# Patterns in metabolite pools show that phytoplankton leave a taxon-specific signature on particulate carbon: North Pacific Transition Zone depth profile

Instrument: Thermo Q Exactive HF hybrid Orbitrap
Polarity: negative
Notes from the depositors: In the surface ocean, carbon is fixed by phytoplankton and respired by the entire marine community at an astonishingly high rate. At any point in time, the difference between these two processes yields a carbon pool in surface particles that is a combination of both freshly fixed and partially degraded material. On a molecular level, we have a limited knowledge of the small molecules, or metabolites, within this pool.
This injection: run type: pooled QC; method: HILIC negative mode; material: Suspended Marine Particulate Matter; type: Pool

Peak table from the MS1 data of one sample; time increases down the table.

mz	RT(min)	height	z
157.015	13.59	2.0e5	-
91.021	13.61	2.4e5	-
117.040	13.61	1.7e5	-
61.036	13.64	2.1e5	-
60.948	13.65	2.1e5	-
145.051	13.67	3.3e5	-
120.056	13.67	1.5e5	-
216.830	13.67	1.1e5	-
61.017	13.68	4.3e5	-
121.051	13.68	1.8e5	-
61.005	13.68	1.4e5	-
135.944	13.70	2.6e5	-
60.974	13.70	1.8e5	-
127.896	13.71	2.7e5	-
184.007	13.71	1.3e5	-
131.035	13.73	1.8e5	-
107.043	13.73	1.4e5	-
81.045	13.73	1.3e5	-
171.067	13.73	1.3e5	-
130.040	13.73	1.3e5	-
122.035	13.73	1.3e5	-
100.970	13.73	1.2e5	-
95.979	13.73	8.3e4	-
226.054	13.74	1.1e5	-
223.798	13.76	1.9e5	-
96.953	13.76	9.7e4	-
108.936	13.77	1.9e5	-
133.051	13.79	1.4e5	-
156.000	13.79	1.2e5	-
97.972	13.80	3.8e5	-
150.067	13.80	8.6e4	-
133.984	13.82	3.8e5	-
151.950	13.82	8.8e4	-
214.833	13.83	2.9e5	-
283.265	13.83	2.5e5	-
100.970	13.85	7.4e4	-
115.003	13.88	1.3e5	-
114.019	13.88	8.8e4	-
255.233	13.90	2.6e5	-
172.976	13.90	9.2e4	-
103.003	13.91	4.0e5	-
213.073	13.91	8.8e4	-
184.007	13.91	7.6e4	-
241.012	13.93	1.4e5	-
216.830	13.93	1.1e5	-
60.977	13.93	1.1e5	-
61.036	13.96	1.7e5	-
61.998	13.96	1.7e5	-
178.815	13.96	8.1e4	-
101.035	13.97	1.3e5	-
190.975	13.99	4.2e5	-
112.998	13.99	1.1e5	-
92.024	14.00	4.8e5	-
91.029	14.00	4.7e5	-
131.036	14.00	3.5e5	-
82.029	14.00	3.4e5	-
68.013	14.00	3.0e5	-
120.056	14.00	3.0e5	-
136.051	14.00	2.9e5	-
148.051	14.00	2.9e5	-
105.045	14.00	2.6e5	-
163.062	14.00	2.6e5	-
134.035	14.00	2.6e5	-
118.040	14.00	2.4e5	-
121.051	14.00	2.1e5	-
150.067	14.00	1.9e5	-
124.051	14.00	1.9e5	-
130.040	14.00	1.9e5	-
89.023	14.00	1.6e5	-
95.024	14.00	1.5e5	-
98.024	14.00	1.4e5	-
72.992	14.00	8.8e4	-
95.979	14.00	7.2e4	-
61.010	14.02	1.5e5	-
100.039	14.03	8.6e4	-
111.055	14.05	1.2e5	-
246.058	14.05	1.2e5	-
143.070	14.06	8.4e4	-
61.003	14.08	4.0e5	-
61.006	14.08	1.6e5	-
129.055	14.08	1.5e5	-
60.968	14.11	2.5e5	-
157.123	14.12	2.8e5	-
148.961	14.14	2.8e5	-
134.035	14.14	2.1e5	-
159.067	14.14	1.6e5	-
171.067	14.14	1.1e5	-
121.051	14.15	1.5e5	-
310.899	14.15	1.1e5	-
101.060	14.17	2.0e5	-
131.036	14.18	2.3e5	-
105.045	14.18	1.8e5	-
140.965	14.18	1.7e5	-
81.045	14.18	1.6e5	-
65.997	14.18	1.5e5	-
110.035	14.18	1.4e5	-
61.010	14.18	1.3e5	-
206.952	14.18	1.0e5	-
200.986	14.18	9.0e4	-
129.091	14.21	1.5e5	-
171.138	14.21	1.1e5	-
61.018	14.24	3.7e5	-
212.835	14.26	2.2e5	-
158.008	14.27	1.1e5	-
116.934	14.29	4.6e5	-
112.998	14.29	8.0e4	-
134.981	14.30	4.3e5	-
105.935	14.30	8.2e4	-
191.975	14.32	1.7e5	-
192.972	14.33	1.7e5	-
123.055	14.35	1.6e5	-
116.906	14.35	1.3e5	-
121.051	14.35	1.0e5	-
122.035	14.35	1.0e5	-
184.007	14.35	9.8e4	-
93.034	14.36	2.1e5	-
350.868	14.36	1.5e5	-
115.039	14.40	3.1e5	-
214.071	14.43	4.4e5	-
132.056	14.43	3.2e5	-
61.002	14.44	4.2e5	-
164.934	14.44	4.0e5	-
61.027	14.44	3.7e5	-
227.506	14.47	3.0e5	-
392.859	14.49	3.6e5	-
174.937	14.50	3.1e5	-
527.827	14.52	4.8e5	-
507.853	14.52	3.5e5	-
627.791	14.53	3.6e5	-
96.994	14.54	3.7e5	-
622.847	14.57	4.0e5	-
75.008	14.59	4.1e5	-
97.049	14.59	3.9e5	-
428.810	14.59	3.4e5	-
156.903	14.61	2.6e5	-
752.872	14.64	4.8e5	-
96.924	14.64	3.5e5	-
96.984	14.64	3.4e5	-
512.796	14.64	2.9e5	-
88.003	14.65	3.2e5	-
87.044	14.65	2.9e5	-
78.918	14.67	2.6e5	-
60.957	14.68	2.9e5	-
294.900	14.68	2.9e5	-
97.047	14.71	4.6e5	-
60.948	14.71	3.8e5	-
61.036	14.76	3.1e5	-
254.871	14.78	3.2e5	-
262.903	14.81	2.8e5	-
91.021	14.82	3.2e5	-
103.039	14.84	3.7e5	-
314.145	14.85	1.9e5	-
127.896	14.87	3.5e5	-
214.833	14.87	2.5e5	-
262.903	14.90	3.6e5	-
96.983	14.90	2.9e5	-
627.791	14.90	2.8e5	-
227.506	14.90	2.6e5	-
143.107	14.90	2.4e5	-
87.044	14.94	2.0e5	-
332.838	14.96	4.6e5	-
60.974	14.96	1.9e5	-
255.233	14.97	3.1e5	-
78.918	14.99	3.2e5	-
757.815	14.99	1.9e5	-
194.228	14.99	1.7e5	-
60.957	15.00	3.3e5	-
249.977	15.02	2.9e5	-
336.835	15.03	3.5e5	-
139.006	15.03	1.9e5	-
406.016	15.03	1.6e5	-
308.049	15.05	3.4e5	-
88.003	15.05	3.3e5	-
434.802	15.08	4.4e5	-
60.980	15.09	2.2e5	-
156.903	15.13	4.3e5	-
101.023	15.13	1.9e5	-
338.831	15.14	1.8e5	-
234.908	15.16	1.1e5	-
96.977	15.17	4.8e5	-
145.051	15.19	3.0e5	-
61.004	15.20	2.2e5	-
256.877	15.22	2.9e5	-
97.030	15.22	1.4e5	-
60.948	15.23	4.0e5	-
60.974	15.23	2.1e5	-
274.888	15.23	1.9e5	-
96.870	15.23	1.9e5	-
60.976	15.25	1.6e5	-
61.005	15.25	1.5e5	-
148.051	15.26	1.8e5	-
60.979	15.26	1.6e5	-
97.972	15.28	2.1e5	-
226.054	15.28	1.5e5	-
123.056	15.28	1.2e5	-
61.036	15.29	3.1e5	-
82.029	15.29	2.4e5	-
105.045	15.29	1.4e5	-
132.983	15.31	4.1e5	-
132.867	15.31	2.6e5	-
112.985	15.35	1.3e5	-
101.035	15.35	1.3e5	-
139.006	15.37	1.6e5	-
158.008	15.37	1.2e5	-
110.925	15.37	1.0e5	-
214.833	15.41	3.1e5	-
134.864	15.41	2.2e5	-
227.507	15.41	2.1e5	-
155.906	15.41	1.6e5	-
81.045	15.41	1.4e5	-
117.018	15.43	2.0e5	-
129.091	15.43	1.5e5	-
435.802	15.46	1.9e5	-
212.835	15.49	2.8e5	-
61.009	15.52	1.8e5	-
60.974	15.52	1.7e5	-
86.024	15.53	2.0e5	-
92.959	15.57	4.9e5	-
92.024	15.57	4.6e5	-
136.051	15.57	4.0e5	-
131.036	15.57	4.0e5	-
122.035	15.57	3.8e5	-
134.035	15.57	3.7e5	-
148.051	15.57	3.5e5	-
157.051	15.57	2.9e5	-
95.024	15.57	2.8e5	-
82.040	15.57	2.0e5	-
107.024	15.57	2.0e5	-
150.067	15.57	1.9e5	-
98.024	15.57	1.8e5	-
110.035	15.57	1.6e5	-
61.009	15.57	1.5e5	-
125.035	15.57	1.3e5	-
112.998	15.57	1.0e5	-
114.019	15.57	8.3e4	-
159.067	15.61	1.8e5	-
60.975	15.61	1.3e5	-
176.932	15.61	1.2e5	-
221.800	15.61	8.6e4	-
184.007	15.63	1.0e5	-
61.036	15.64	3.0e5	-
118.040	15.64	2.8e5	-
105.045	15.64	2.6e5	-
120.056	15.64	2.5e5	-
171.067	15.64	2.4e5	-
121.051	15.64	1.8e5	-
274.888	15.64	1.2e5	-
139.006	15.64	9.1e4	-
150.950	15.66	1.2e5	-
174.937	15.69	3.7e5	-
276.866	15.69	1.7e5	-
96.977	15.69	1.3e5	-
138.019	15.69	1.1e5	-
196.928	15.70	1.5e5	-
74.024	15.70	1.3e5	-
114.019	15.70	1.1e5	-
160.979	15.70	6.8e4	-
288.849	15.72	8.1e4	-
86.024	15.73	1.7e5	-
60.974	15.75	1.5e5	-
252.922	15.75	8.9e4	-
81.045	15.76	1.5e5	-
101.035	15.78	1.6e5	-
96.941	15.78	9.4e4	-
227.509	15.79	2.1e5	-
308.048	15.79	1.3e5	-
325.850	15.79	1.3e5	-
118.040	15.82	2.9e5	-
130.040	15.82	2.2e5	-
283.265	15.85	2.2e5	-
216.830	15.85	1.1e5	-
171.067	15.87	2.3e5	-
319.829	15.87	1.3e5	-
337.834	15.88	1.3e5	-
221.801	15.90	8.6e4	-
68.013	15.91	3.7e5	-
320.828	15.91	2.7e5	-
88.987	15.91	2.6e5	-
61.009	15.91	1.7e5	-
60.975	15.91	1.5e5	-
234.872	15.93	1.8e5	-
322.830	15.93	1.6e5	-
274.888	15.93	1.1e5	-
350.868	15.93	7.5e4	-
237.872	15.94	2.1e5	-
316.828	15.94	1.3e5	-
94.956	15.96	2.5e5	-
314.830	15.96	1.7e5	-
158.893	15.96	1.0e5	-
102.988	15.98	4.5e5	-
61.027	15.98	3.5e5	-
238.870	15.98	1.8e5	-
236.871	15.98	1.4e5	-
160.979	15.98	1.2e5	-
318.827	15.99	2.2e5	-
61.010	15.99	1.7e5	-
61.006	15.99	1.7e5	-
160.892	15.99	1.6e5	-
159.893	15.99	1.3e5	-
317.829	16.01	2.3e5	-
112.998	16.01	1.4e5	-
216.830	16.01	9.5e4	-
162.893	16.02	2.6e5	-
242.851	16.02	1.3e5	-
140.965	16.02	1.2e5	-
240.871	16.04	2.5e5	-
61.005	16.04	1.7e5	-
60.974	16.04	1.6e5	-
60.978	16.05	1.8e5	-
176.932	16.05	1.2e5	-
116.906	16.05	1.1e5	-
129.091	16.07	1.4e5	-
118.040	16.08	3.0e5	-
171.067	16.08	2.5e5	-
133.051	16.08	2.0e5	-
159.067	16.08	1.6e5	-
105.045	16.08	1.6e5	-
60.975	16.08	1.5e5	-
150.067	16.08	1.5e5	-
157.051	16.08	1.1e5	-
148.051	16.10	2.7e5	-
118.903	16.10	1.3e5	-
195.931	16.11	1.4e5	-
276.866	16.13	1.3e5	-
114.019	16.13	1.1e5	-
121.043	16.13	7.9e4	-
210.908	16.16	1.2e5	-
99.925	16.17	7.6e4	-
112.985	16.19	1.2e5	-
115.076	16.22	3.5e5	-
97.040	16.22	1.3e5	-
60.957	16.23	3.5e5	-
134.894	16.23	1.4e5	-
150.950	16.23	1.2e5	-
226.054	16.23	1.1e5	-
61.017	16.26	4.1e5	-
132.867	16.26	7.1e4	-
61.003	16.28	2.7e5	-
236.871	16.28	1.0e5	-
234.872	16.29	1.5e5	-
116.934	16.31	4.4e5	-
171.139	16.31	1.5e5	-
159.067	16.31	1.3e5	-
60.978	16.34	1.4e5	-
131.035	16.36	2.5e5	-
122.035	16.36	2.4e5	-
130.040	16.36	2.2e5	-
133.051	16.36	2.1e5	-
210.908	16.36	8.9e4	-
227.508	16.37	2.1e5	-
143.071	16.37	8.7e4	-
158.008	16.39	1.5e5	-
256.877	16.39	1.4e5	-
140.965	16.39	9.9e4	-
100.039	16.39	8.2e4	-
61.005	16.42	1.3e5	-
150.950	16.42	8.2e4	-
150.067	16.43	1.8e5	-
81.045	16.43	1.7e5	-
65.013	16.43	1.6e5	-
61.027	16.45	3.1e5	-
74.024	16.45	9.8e4	-
277.865	16.46	8.2e4	-
252.921	16.49	1.5e5	-
117.018	16.49	1.4e5	-
129.091	16.49	1.3e5	-
60.974	16.52	1.5e5	-
195.931	16.52	1.0e5	-
85.028	16.52	1.0e5	-
112.985	16.52	9.8e4	-
122.035	16.55	1.7e5	-
117.928	16.55	1.6e5	-
61.009	16.57	1.7e5	-
98.973	16.58	1.1e5	-
118.903	16.58	1.1e5	-
199.170	16.58	7.0e4	-
61.027	16.60	3.2e5	-
61.116	16.63	1.6e5	-
194.931	16.64	2.8e5	-
226.054	16.64	1.2e5	-
184.007	16.64	1.1e5	-
61.017	16.66	4.0e5	-
61.036	16.68	2.4e5	-
112.985	16.68	8.0e4	-
60.957	16.72	2.6e5	-
98.024	16.72	2.5e5	-
74.024	16.72	1.1e5	-
97.972	16.74	1.1e5	-
68.013	16.75	4.7e5	-
136.051	16.75	3.4e5	-
65.013	16.75	2.8e5	-
163.062	16.75	2.5e5	-
121.051	16.75	2.5e5	-
81.045	16.75	2.4e5	-
133.051	16.75	1.8e5	-
124.051	16.75	1.8e5	-
111.055	16.75	1.6e5	-
147.067	16.75	1.5e5	-
162.067	16.75	1.3e5	-
82.029	16.78	4.3e5	-
